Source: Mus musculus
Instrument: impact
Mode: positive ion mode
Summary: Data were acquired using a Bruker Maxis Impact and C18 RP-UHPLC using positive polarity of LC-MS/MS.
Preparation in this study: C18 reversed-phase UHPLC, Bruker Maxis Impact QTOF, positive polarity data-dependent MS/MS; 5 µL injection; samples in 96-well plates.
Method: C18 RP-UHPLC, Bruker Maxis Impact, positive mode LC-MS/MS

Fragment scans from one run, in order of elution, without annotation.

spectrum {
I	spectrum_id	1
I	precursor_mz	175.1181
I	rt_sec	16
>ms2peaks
60.0570 0.09
70.0660 1.00
71.0515 0.05
71.0680 0.05
72.0821 0.06
84.0818 0.14
113.0729 0.03
116.0675 0.11
130.0941 0.26
158.0929 0.03
175.1185 0.12
}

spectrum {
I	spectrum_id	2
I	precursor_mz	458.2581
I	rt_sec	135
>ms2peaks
70.0671 0.08
86.0974 0.07
129.1015 0.05
143.1173 0.44
144.1220 0.04
153.1017 0.04
171.1124 0.25
181.0981 0.05
187.1073 1.00
188.1109 0.09
199.1083 0.04
203.1029 0.04
229.1541 0.06
288.1552 0.08
}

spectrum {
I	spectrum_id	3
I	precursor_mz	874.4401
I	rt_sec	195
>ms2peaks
186.1237 0.44
214.1186 0.88
263.1388 0.73
288.1662 0.18
300.1306 0.36
313.1877 0.57
399.1992 0.38
427.2290 0.23
484.2514 0.28
501.2786 0.48
595.2834 0.36
612.3093 1.00
613.3110 0.35
874.4392 0.65
}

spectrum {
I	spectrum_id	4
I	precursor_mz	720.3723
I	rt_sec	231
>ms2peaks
86.0970 0.18
136.0752 0.70
229.1534 0.14
249.1592 1.00
250.1633 0.20
263.1382 0.16
277.1543 0.49
341.1454 0.22
344.1449 0.14
378.2021 0.17
430.2087 0.20
531.7753 0.21
532.2784 0.18
582.2994 0.25
}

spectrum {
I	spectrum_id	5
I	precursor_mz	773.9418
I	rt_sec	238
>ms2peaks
126.0217 0.27
319.2416 0.04
337.2523 0.19
338.2554 0.05
355.2629 0.15
356.2662 0.04
462.2662 0.49
463.2697 0.15
464.2671 0.05
480.2768 1.00
481.2804 0.31
482.2780 0.09
498.2874 0.11
499.2912 0.03
}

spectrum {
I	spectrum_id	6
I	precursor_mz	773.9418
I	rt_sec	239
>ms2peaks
126.0217 0.28
319.2421 0.04
337.2521 0.20
338.2557 0.05
355.2629 0.14
356.2651 0.04
462.2664 0.51
463.2697 0.15
464.2692 0.04
480.2771 1.00
481.2800 0.32
482.2786 0.10
498.2873 0.11
499.2917 0.04
}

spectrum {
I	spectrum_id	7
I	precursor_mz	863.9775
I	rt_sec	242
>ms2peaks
169.1328 0.09
187.1071 1.00
188.1102 0.10
383.2285 0.21
509.7481 0.12
510.2503 0.07
559.2840 0.19
559.7857 0.11
615.8253 0.12
616.3258 0.09
672.3665 0.08
672.8683 0.07
792.3951 0.15
793.3978 0.07
}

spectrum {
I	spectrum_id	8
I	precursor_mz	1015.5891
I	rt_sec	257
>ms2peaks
337.2517 0.13
338.2552 0.03
462.2666 1.00
463.2698 0.29
464.2763 0.16
465.2809 0.04
480.2769 0.49
481.2804 0.14
482.2822 0.05
498.2875 0.27
499.2906 0.08
500.2928 0.03
516.2974 0.10
517.3011 0.03
}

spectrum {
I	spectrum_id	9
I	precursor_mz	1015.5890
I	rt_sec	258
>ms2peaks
337.2525 0.14
338.2553 0.03
462.2672 1.00
463.2709 0.29
464.2721 0.11
465.2770 0.02
480.2771 0.46
481.2795 0.15
482.2804 0.04
498.2873 0.24
499.2925 0.08
500.2924 0.02
516.2969 0.08
517.3008 0.02
}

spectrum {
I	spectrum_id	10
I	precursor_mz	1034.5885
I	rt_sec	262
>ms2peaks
337.2524 0.12
338.2550 0.03
462.2665 1.00
463.2700 0.30
464.2682 0.08
480.2771 0.50
481.2803 0.16
482.2783 0.05
498.2876 0.32
499.2912 0.10
516.2977 0.12
517.3011 0.04
1031.5853 0.07
1032.5881 0.05
}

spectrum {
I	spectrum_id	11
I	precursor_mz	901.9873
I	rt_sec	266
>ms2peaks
126.0220 0.06
284.1401 0.07
337.2518 0.31
338.2598 0.06
383.2058 0.06
385.2448 0.07
462.2662 1.00
463.2688 0.31
464.2660 0.10
480.2761 0.16
481.2817 0.06
498.2876 0.07
771.3987 0.18
772.4084 0.06
}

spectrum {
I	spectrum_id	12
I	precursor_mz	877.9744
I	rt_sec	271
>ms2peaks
155.0807 0.13
173.1291 0.13
201.1230 0.18
229.1535 1.00
230.1572 0.14
286.1758 0.39
399.1887 0.12
417.1964 0.42
487.2118 0.13
502.2869 0.13
512.2720 0.13
530.2797 0.31
715.3580 0.24
870.4878 0.15
}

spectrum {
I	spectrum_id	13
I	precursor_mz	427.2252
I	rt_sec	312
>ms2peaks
105.0732 0.05
119.0864 0.06
147.1156 0.09
159.1138 0.05
161.1320 0.05
189.1655 0.06
213.1618 0.09
215.1815 0.06
227.1450 0.06
245.1494 0.05
247.1642 0.05
355.2625 1.00
356.2655 0.32
373.2710 0.08
}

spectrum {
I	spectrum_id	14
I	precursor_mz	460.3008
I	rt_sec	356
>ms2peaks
106.0495 0.17
175.0729 0.09
193.0799 0.18
211.2034 0.16
232.0929 0.32
240.2350 0.05
337.1134 0.08
355.1247 0.10
373.1324 0.08
374.1345 0.05
391.1458 1.00
392.1506 0.25
409.1574 0.78
410.1590 0.13
}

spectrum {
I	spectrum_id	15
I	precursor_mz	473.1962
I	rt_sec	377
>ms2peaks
95.0861 0.08
121.1015 0.04
155.0100 0.04
173.0183 0.05
263.2328 0.05
306.2788 0.29
337.2042 0.06
337.2729 1.00
387.1516 0.07
405.1606 0.33
406.1661 0.07
423.1702 0.24
424.1754 0.05
473.1951 0.10
}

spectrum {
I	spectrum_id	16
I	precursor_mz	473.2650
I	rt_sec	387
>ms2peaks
136.9312 0.12
195.0027 0.13
228.9761 0.15
270.9273 0.11
308.9437 0.32
313.2720 0.69
326.9561 0.11
364.9686 0.14
415.2187 0.15
433.2309 1.00
434.2352 0.12
449.1963 0.55
450.1987 0.15
467.2060 0.37
}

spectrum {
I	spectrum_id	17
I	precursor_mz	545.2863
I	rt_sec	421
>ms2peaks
154.9420 0.08
195.0009 0.08
207.9960 0.13
308.9433 0.08
341.3039 1.00
342.3094 0.20
443.2540 0.14
461.2619 0.71
462.2687 0.09
477.2266 0.44
478.2306 0.11
495.2388 0.25
496.2371 0.10
534.2458 0.10
}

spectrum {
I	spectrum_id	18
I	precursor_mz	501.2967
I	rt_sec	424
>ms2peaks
195.0030 0.08
210.9661 0.08
228.9793 0.10
308.9432 0.24
341.3051 0.56
342.3085 0.11
364.9703 0.10
381.2945 0.07
443.2521 0.12
461.2621 1.00
462.2662 0.15
477.2288 0.45
478.2307 0.11
495.2392 0.29
}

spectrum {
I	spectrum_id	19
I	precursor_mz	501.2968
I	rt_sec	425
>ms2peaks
136.9305 0.08
195.0010 0.14
228.9783 0.10
308.9411 0.15
341.3052 0.53
342.3063 0.15
364.9699 0.10
443.2506 0.12
459.2175 0.08
461.2633 1.00
462.2672 0.17
477.2290 0.40
478.2330 0.11
495.2370 0.25
}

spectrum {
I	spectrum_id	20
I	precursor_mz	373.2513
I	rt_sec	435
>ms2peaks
116.0159 0.11
116.0518 0.14
130.0506 0.06
162.0202 0.06
210.2182 0.06
212.2372 0.36
224.2383 0.16
236.2391 0.11
270.2268 1.00
271.2299 0.16
272.2256 0.06
356.2243 0.07
373.2513 0.14
}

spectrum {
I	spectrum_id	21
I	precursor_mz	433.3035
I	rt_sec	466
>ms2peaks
151.0751 0.26
152.0797 0.04
165.0938 0.05
311.2932 0.15
312.2960 0.09
413.2531 0.10
431.2564 0.04
431.3069 0.04
433.3026 1.00
}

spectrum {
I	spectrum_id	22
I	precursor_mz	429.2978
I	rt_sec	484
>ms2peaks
95.0861 0.03
103.0533 0.03
107.0855 0.01
109.1009 0.01
120.0806 1.00
121.0843 0.11
131.0492 0.03
147.1147 0.02
149.0572 0.03
166.0856 0.45
167.0891 0.03
311.2898 0.02
427.3094 0.02
429.3006 0.02
}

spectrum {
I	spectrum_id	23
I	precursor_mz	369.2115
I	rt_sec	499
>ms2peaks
83.0879 0.05
87.0249 0.07
95.0874 0.09
116.0509 0.05
123.1175 0.07
145.0351 0.05
268.3010 1.00
269.2996 0.05
283.2445 0.10
309.2585 0.09
326.2856 0.52
327.2892 0.07
355.2675 0.12
369.2092 0.32
}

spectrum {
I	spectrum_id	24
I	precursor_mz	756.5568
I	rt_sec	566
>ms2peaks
756.5590 1.00
}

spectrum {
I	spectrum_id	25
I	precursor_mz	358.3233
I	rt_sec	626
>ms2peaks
135.1192 0.05
161.0952 0.08
203.1445 0.23
204.1414 0.03
205.1599 0.07
217.1561 0.04
219.1737 1.00
220.1783 0.17
245.1926 0.03
273.2207 0.14
343.3003 0.23
}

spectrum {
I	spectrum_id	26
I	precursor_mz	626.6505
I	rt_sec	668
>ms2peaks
190.9003 0.09
456.9913 0.03
476.9964 0.05
478.9952 0.05
479.9859 0.03
540.0068 0.03
541.0075 0.14
542.0114 0.06
543.0177 0.03
559.0153 0.04
622.0309 0.07
623.0331 1.00
624.0314 0.75
625.0410 0.07
}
